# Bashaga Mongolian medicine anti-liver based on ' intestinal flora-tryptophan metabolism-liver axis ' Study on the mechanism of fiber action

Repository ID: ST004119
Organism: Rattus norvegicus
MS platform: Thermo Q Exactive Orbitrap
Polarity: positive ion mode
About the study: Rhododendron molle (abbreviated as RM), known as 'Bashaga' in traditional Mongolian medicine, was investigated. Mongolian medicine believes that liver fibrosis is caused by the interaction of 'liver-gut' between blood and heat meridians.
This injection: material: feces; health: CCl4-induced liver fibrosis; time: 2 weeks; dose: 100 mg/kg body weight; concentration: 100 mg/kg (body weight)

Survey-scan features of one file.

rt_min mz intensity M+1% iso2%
8.65 200.2279 5.5e5 - -
8.65 511.3029 4.8e5 21 -
8.65 485.3253 4.2e5 - -
8.65 241.2161 2.4e5 - -
8.65 251.2368 2.4e5 - -
8.65 461.3621 1.8e5 - -
8.69 391.3203 1.4e6 27 -
8.69 265.2524 9.1e5 - -
8.69 309.2421 6.5e5 - -
8.69 301.2735 6.0e5 - -
8.69 283.2629 5.7e5 - -
8.69 475.3258 4.9e5 - -
8.69 542.3892 4.8e5 - -
8.69 601.3324 4.2e5 - -
8.69 717.3952 4.1e5 48 -
8.69 431.3130 4.0e5 - -
8.69 475.2820 3.9e5 - -
8.69 375.2893 3.4e5 - -
8.69 110.5220 3.3e5 - -
8.69 383.3669 3.0e5 - -
8.69 203.1063 2.8e5 - -
8.69 462.3302 2.6e5 - -
8.69 163.0753 2.4e5 - -
8.69 451.3215 1.8e5 - -
8.72 453.3184 2.3e6 28 -
8.72 484.3419 1.7e6 - -
8.72 313.2733 1.4e6 - -
8.72 499.3761 9.3e5 - -
8.72 339.2892 7.3e5 15 -
8.72 331.2839 6.5e5 - -
8.72 247.2418 6.0e5 - -
8.72 225.0907 5.6e5 - -
8.72 491.3729 3.5e5 - -
8.72 456.4042 2.8e5 - -
8.72 533.2848 2.5e5 - -
8.76 371.2942 1.2e6 24 -
8.76 391.3353 1.0e6 - -
8.76 498.3633 9.4e5 - -
8.76 510.3334 8.8e5 - -
8.76 297.2786 8.6e5 - -
8.76 510.3556 6.8e5 - -
8.76 312.6868 5.1e5 - -
8.76 146.0600 5.0e5 - -
8.76 511.3378 4.8e5 - -
8.76 245.1897 4.5e5 - -
8.76 192.0653 3.7e5 - -
8.76 176.1559 3.4e5 - -
8.76 548.3706 3.4e5 54 -
8.76 259.2054 3.3e5 - -
8.76 209.0959 3.2e5 - -
8.76 313.2523 3.1e5 - -
8.76 489.3569 2.7e5 - -
8.76 464.3457 2.6e5 - -
8.76 263.2005 2.4e5 - -
8.76 327.2679 2.3e5 - -
8.80 481.3286 5.9e5 26 -
8.80 517.3876 3.6e5 - -
8.80 631.3579 2.2e5 - -
8.83 349.2347 1.4e6 24 -
8.83 454.3374 7.9e5 - -
8.83 209.1899 5.6e5 - -
8.83 369.2787 5.6e5 - -
8.83 387.2889 4.2e5 - -
8.83 446.3985 2.2e5 - -
8.87 421.3459 7.7e5 28 -
8.87 407.3304 5.9e5 30 -
8.87 508.3752 3.7e5 - -
8.87 774.4834 3.6e5 - -
8.87 393.3513 1.8e5 - -
8.87 199.1804 1.7e5 - -
8.91 177.1637 2.0e6 13 -
8.91 351.2891 1.9e6 - -
8.91 361.2734 1.1e6 - -
8.91 397.3826 1.0e6 - -
8.91 410.3112 9.8e5 22 -
8.91 247.1692 9.3e5 - -
8.91 451.3536 8.1e5 28 -
8.91 391.3204 6.8e5 - -
8.91 485.3080 6.7e5 - -
8.91 454.3631 6.3e5 - -
8.91 399.2716 5.3e5 - -
8.91 251.1640 4.1e5 - -
8.91 503.3344 3.8e5 - -
8.91 377.3200 3.0e5 - -
8.91 377.2639 2.9e5 - -
8.91 239.2367 2.8e5 - -
8.91 382.4401 2.8e5 - -
8.91 359.2780 2.2e5 - -
8.91 341.2473 2.1e5 - -
8.91 386.3496 2.1e5 - -
8.94 476.3456 8.3e5 - -
8.94 398.2421 7.7e5 - -
8.94 359.2578 7.5e5 - -
8.94 319.2246 3.7e5 - -
8.94 405.3150 2.9e5 - -
8.94 340.3573 2.3e5 - -
8.98 455.3519 1.0e6 - -
8.98 568.4267 8.3e5 52 -
8.98 433.3310 6.3e5 - -
8.98 429.3732 6.2e5 - -
8.98 330.2999 5.8e5 - -
8.98 381.2610 4.5e5 - -
8.98 401.2681 4.2e5 - -
8.98 457.2929 2.6e5 - -
8.98 578.4177 2.4e5 - -
8.98 191.1065 2.3e5 - -
9.02 515.3186 2.1e6 28 -
9.02 434.2931 2.1e6 - -
9.02 313.2734 1.6e6 22 -
9.02 296.2581 1.6e6 - -
9.02 363.2890 1.2e6 - -
9.02 331.2839 8.7e5 - -
9.02 457.3673 7.0e5 31 -
9.02 366.2846 6.8e5 - -
9.02 112.5199 4.8e5 - -
9.02 395.2403 4.0e5 - -
9.02 305.2472 3.7e5 - -
9.02 371.2400 3.6e5 - -
9.02 323.2577 3.3e5 - -
9.02 456.2761 2.7e5 - -
9.02 437.2294 2.0e5 - -
9.02 298.2737 1.9e5 - -
9.02 324.3258 1.9e5 - -
9.05 445.3673 2.0e6 31 -
9.05 286.2738 1.2e6 - -
9.05 490.4249 8.5e5 35 -
9.05 775.4367 3.3e5 - -
9.05 406.2943 3.1e5 - -
9.05 486.3680 2.3e5 - -
9.05 551.4245 1.9e5 - -
9.09 190.0498 1.8e6 - -
9.09 357.2995 1.2e6 - -
9.09 121.0286 9.7e5 - -
9.09 339.2890 8.7e5 - -
9.09 212.1432 6.8e5 - -
9.09 501.3416 6.7e5 52 -
9.13 297.2421 2.2e6 19 -
9.13 326.1961 2.1e6 - -
9.13 432.3138 1.4e6 25 -
9.13 301.1407 5.6e5 - -
9.13 112.5198 3.9e5 - -
9.13 117.9598 2.0e5 - -
9.16 344.2792 2.0e6 - -
9.16 487.3754 1.9e6 30 -
9.16 411.3621 1.8e6 42 -
9.16 213.1847 1.4e6 - -
9.16 199.1692 1.2e6 - -
9.16 181.1586 1.2e6 - -
9.16 227.2003 1.2e6 - -
9.16 153.1273 1.1e6 - -
9.16 584.3975 9.5e5 - -
9.16 303.1803 9.3e5 - -
9.16 167.1430 9.2e5 - -
9.16 301.2733 7.4e5 - -
9.16 639.4810 5.4e5 - -
9.16 487.3398 4.8e5 - -
9.16 255.2315 3.6e5 - -
9.16 164.1515 3.1e5 - -
9.16 326.2686 3.1e5 - -
9.16 419.3516 2.9e5 - -
9.16 495.3078 2.8e5 - -
9.16 630.4779 2.7e5 - -
9.16 300.2531 2.4e5 - -
9.16 430.3760 2.2e5 - -
9.16 461.3624 2.0e5 - -
9.20 149.1325 2.0e6 - -
9.20 135.1168 1.7e6 13 -
9.20 249.1846 1.3e6 - -
9.20 263.2003 1.1e6 - -
9.20 205.1950 1.0e6 - -
9.20 457.3302 9.1e5 - -
9.20 195.1380 9.1e5 - -
9.20 205.1586 8.3e5 - -
9.20 245.2260 7.8e5 - -
9.20 149.0961 7.6e5 - -
9.20 223.1691 7.3e5 - -
9.20 503.3342 6.8e5 32 -
9.20 109.1015 6.4e5 - -
9.20 491.2740 6.0e5 26 -
9.20 647.4486 5.1e5 - -
9.20 267.2679 5.0e5 - -
9.20 231.2106 5.0e5 - -
9.20 679.4747 4.7e5 - -
9.20 237.1846 3.8e5 - -
9.20 151.1117 3.7e5 - -
9.20 529.3502 3.7e5 - -
9.20 181.1223 3.6e5 - -
9.20 107.0859 3.5e5 - -
9.20 303.2315 3.4e5 - -
9.20 191.1430 3.1e5 - -
9.20 688.4833 3.0e5 - -
9.20 649.4639 2.7e5 - -
9.20 645.4317 2.7e5 - -
9.20 364.2325 2.6e5 - -
9.20 505.3501 2.5e5 - -
9.20 167.1066 2.3e5 - -
9.20 192.1828 2.2e5 - -
9.20 575.3915 2.1e5 - -
9.20 251.2002 2.1e5 - -
9.20 677.4586 2.0e5 - -
9.20 226.0119 1.9e5 - -
9.20 141.9587 1.9e5 - -
9.20 138.9953 1.7e5 - -
9.23 285.2422 1.0e6 - -
9.23 464.3452 6.1e5 - -
9.23 453.2973 6.0e5 - -
9.23 247.1690 5.7e5 - -
9.23 228.2321 4.0e5 - -
9.23 221.1534 3.3e5 - -
9.23 189.1272 2.9e5 - -
9.23 303.2524 2.6e5 - -
9.23 517.3501 2.4e5 - -
9.23 661.4627 2.4e5 - -
9.23 221.1899 2.2e5 - -
9.23 259.2418 2.0e5 - -
9.23 395.2939 2.0e5 - -
9.23 181.9880 2.0e5 - -
9.23 558.3837 1.9e5 - -
9.23 131.1561 1.9e5 - -
9.23 528.3162 1.7e5 - -
9.27 423.3252 2.1e6 37 -
9.27 413.3046 5.4e5 - -
9.31 328.3029 2.2e6 18 31
9.31 261.2211 4.2e5 - -
9.31 335.2573 4.2e5 - -
9.31 644.4564 3.2e5 - -
9.31 561.3776 2.3e5 - -
9.31 341.3047 2.2e5 - -
9.34 199.1692 2.3e6 - -
9.34 213.1848 2.2e6 - -
9.34 181.1586 2.1e6 - -
9.34 227.2003 2.1e6 - -
9.34 541.3342 2.0e6 33 -
9.34 163.1480 2.0e6 - -
9.34 185.1536 2.0e6 - -
9.34 450.3573 1.9e6 33 -
9.34 209.1898 1.8e6 - -
9.34 171.1379 1.8e6 - -
9.34 191.1793 1.7e6 - -
9.34 167.1430 1.7e6 - -
9.34 153.1273 1.6e6 - -
9.34 345.2370 1.6e6 - -
9.34 396.2039 1.5e6 - -
9.34 157.1223 1.3e6 - -
9.34 139.1117 1.3e6 - -
9.34 397.3098 1.2e6 31 -
9.34 293.2107 1.1e6 - -
9.34 357.2996 1.1e6 - -
9.34 307.2265 1.0e6 - -
9.34 223.2055 1.0e6 - -
9.34 325.2371 9.1e5 - -
9.34 241.2159 8.5e5 - -
9.34 347.2190 7.9e5 - -
9.34 129.0911 7.6e5 - -
9.34 125.0963 7.5e5 - -
9.34 372.2895 7.0e5 - -
9.34 600.4313 6.9e5 - -
9.34 405.2992 6.5e5 - -
9.34 123.1170 6.3e5 - -
9.34 498.1450 6.2e5 - -
9.34 454.3738 5.5e5 - -
9.34 536.3792 4.7e5 - -
9.34 199.2057 4.6e5 - -
9.34 306.2789 4.6e5 - -
9.34 151.1481 4.6e5 - -
9.34 111.0807 4.1e5 - -
9.34 165.1638 4.1e5 - -
9.34 441.2998 4.1e5 - -
9.34 150.1358 3.5e5 - -
9.34 395.2221 2.9e5 - -
9.34 832.5247 2.6e5 - -
9.34 409.3095 2.6e5 - -
9.34 516.3738 2.5e5 - -
9.34 472.3480 2.4e5 - -
9.38 466.3050 2.2e6 - -
9.38 195.1744 1.9e6 - -
9.38 427.3204 1.6e6 - -
9.38 118.0654 1.6e6 - -
9.38 467.3125 1.6e6 36 -
9.38 396.2192 1.5e6 23 -
9.38 143.1066 1.1e6 - -
9.38 349.2945 9.0e5 - -
9.38 121.1014 8.7e5 - -
9.38 675.5393 8.2e5 - -
9.38 481.2923 8.1e5 - -
9.38 305.2684 6.9e5 - -
9.38 327.2506 5.9e5 - -
9.38 371.2761 5.6e5 - -
9.38 349.2732 5.3e5 - -
9.38 398.1999 4.6e5 - -
9.38 137.1324 4.2e5 - -
9.38 349.2346 4.2e5 - -
9.38 329.2683 4.2e5 - -
9.38 513.3187 2.4e5 - -
9.38 483.3081 2.2e5 - -
9.38 437.2452 2.2e5 - -
9.41 455.3514 2.2e6 32 -
9.41 437.3412 1.9e6 31 -
9.41 436.3392 1.3e6 - -
9.41 556.4048 1.2e6 - -
9.41 396.3467 1.1e6 - -
9.41 473.3622 6.4e5 34 -
9.41 381.3148 5.0e5 - -
9.41 492.3767 4.2e5 - -
9.41 486.3623 2.7e5 - -
9.41 387.2887 2.1e5 - -
9.45 203.1429 2.0e6 - -
9.45 231.1742 1.3e6 - -
9.45 457.3291 1.2e6 26 -
9.45 531.3656 8.5e5 29 -
9.45 133.1012 8.3e5 - -
9.45 205.1586 8.1e5 - -
9.45 207.1743 8.1e5 - -
9.45 161.1324 8.0e5 - -
9.45 177.1274 7.9e5 - -
9.45 457.2927 7.4e5 - -
9.45 200.2278 6.6e5 - -
9.45 145.1012 6.2e5 - -
9.45 217.1586 6.1e5 - -
9.45 187.1482 5.5e5 - -
9.45 375.2888 5.5e5 - -
9.45 379.3357 5.0e5 - -
9.45 185.1325 4.6e5 - -
9.45 119.0857 4.5e5 - -
9.45 191.1431 4.0e5 - -
9.45 213.1636 3.6e5 - -
9.45 485.3237 3.5e5 - -
9.45 131.0856 3.4e5 - -
9.45 417.2993 3.2e5 - -
9.45 471.3089 3.0e5 - -
9.45 174.9567 2.7e5 - -
9.45 483.3808 2.7e5 - -
9.45 105.0703 2.4e5 - -
9.45 445.2766 2.3e5 - -
9.45 694.4930 2.1e5 - -
9.49 313.2521 2.0e6 - -
9.49 219.1742 1.9e6 - -
9.49 203.1793 1.9e6 19 -
9.49 385.3097 1.9e6 - -
9.49 607.4535 1.8e6 - -
9.49 331.2627 1.8e6 - -
9.49 347.2940 1.6e6 28 -
9.49 259.2055 1.5e6 - -
9.49 175.1481 1.5e6 - -
9.49 217.1950 1.4e6 - -
9.49 512.3790 1.3e6 - -
9.49 327.2677 1.2e6 - -
9.49 468.3811 1.2e6 - -
9.49 215.1793 9.5e5 - -
9.49 193.1586 8.2e5 - -
9.49 201.1637 8.2e5 - -
9.49 339.2677 7.6e5 - -
9.49 147.1168 7.5e5 - -
9.49 233.1898 7.1e5 - -
9.49 173.1325 6.7e5 - -
9.49 345.2787 6.7e5 - -
9.49 159.1168 6.5e5 - -
9.49 524.3488 6.3e5 - -
9.49 295.2628 6.1e5 - -
9.49 515.3709 5.6e5 - -
9.49 243.2106 4.2e5 - -
9.49 551.3944 4.1e5 - -
9.49 381.3508 3.7e5 - -
9.49 465.2979 3.7e5 - -
9.49 285.2211 3.4e5 - -
9.49 227.1792 3.4e5 - -
9.49 273.2209 3.2e5 - -
9.49 229.1947 3.2e5 - -
9.49 500.3789 3.1e5 - -
9.49 559.3963 2.0e5 - -
9.49 373.2734 2.0e5 - -
9.49 833.4777 1.9e5 - -
9.49 215.9832 1.8e5 - -
9.52 490.3608 1.6e6 - -
9.52 437.3020 1.0e6 - -
9.52 529.3327 5.6e5 - -
9.52 529.3814 5.2e5 79 -
9.52 201.2364 2.2e5 - -
9.56 365.2684 2.0e6 - -
9.56 507.3683 9.2e5 50 -
9.56 412.2574 5.8e5 - -
9.56 354.3184 5.1e5 - -
9.56 509.8462 2.5e5 - -
9.56 314.2685 2.4e5 - -
9.59 468.3529 1.6e6 23 -
9.59 473.3079 3.2e5 - -
9.59 571.4287 1.8e5 - -
9.63 697.5210 2.1e6 - -
9.63 347.2190 1.5e6 - -
9.63 485.3561 1.4e6 60 -
9.63 310.2737 1.3e6 - -
9.63 415.3566 1.2e6 30 -
9.63 433.3674 1.1e6 - -
9.63 675.5394 1.0e6 - -
9.63 307.2265 9.1e5 - -
9.63 325.2370 6.2e5 - -
9.63 593.3320 6.1e5 - -
9.63 263.1575 6.1e5 - -
9.63 487.8327 4.9e5 - -
9.63 127.0391 4.4e5 - -
